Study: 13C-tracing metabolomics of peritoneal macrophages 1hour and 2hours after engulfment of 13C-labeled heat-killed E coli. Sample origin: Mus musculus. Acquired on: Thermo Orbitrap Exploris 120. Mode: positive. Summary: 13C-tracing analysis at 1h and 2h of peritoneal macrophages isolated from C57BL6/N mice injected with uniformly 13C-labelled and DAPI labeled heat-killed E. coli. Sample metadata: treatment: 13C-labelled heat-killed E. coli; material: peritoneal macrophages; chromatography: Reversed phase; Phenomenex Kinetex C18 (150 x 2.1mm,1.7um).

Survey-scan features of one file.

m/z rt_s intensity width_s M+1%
461.327 128 2.1e6 2 48
253.264 128 1.7e6 6 -
439.314 129 1.9e6 2 58
400.342 129 3.9e7 2 25
772.542 129 1.7e6 2 41
728.516 130 2.4e6 2 41
502.293 130 5.9e6 3 27
684.490 130 2.9e6 2 38
85.076 130 2.4e6 1 -
640.464 130 3.8e6 2 32
402.358 130 1.8e6 2 27
596.437 130 3.4e6 2 32
426.358 131 1.1e7 2 27
552.411 131 3.0e6 2 30
408.293 131 2.0e7 2 27
508.385 131 2.8e6 2 29
394.277 131 1.8e6 2 25
110.020 131 3.5e6 4 -
464.358 131 2.2e6 2 27
544.340 132 3.0e6 4 29
195.102 133 3.9e6 2 11
618.349 133 3.8e6 2 33
623.304 133 3.7e6 2 33
326.378 135 6.3e7 2 24
83.061 135 2.5e6 4 -
110.020 135 4.4e6 6 -
124.087 135 1.8e6 5 -
111.020 136 2.1e6 31 -
85.076 137 3.2e6 4 2
110.020 139 3.0e6 2 -
537.210 139 4.2e6 2 32
85.076 140 2.3e6 5 -
399.251 140 2.0e6 2 19
83.061 140 1.8e6 5 -
428.373 141 1.1e7 3 27
724.528 143 3.8e6 22 44
438.298 147 4.2e6 5 22
507.272 148 1.9e6 2 30
124.087 150 2.2e6 1 -
464.314 150 2.0e6 4 25
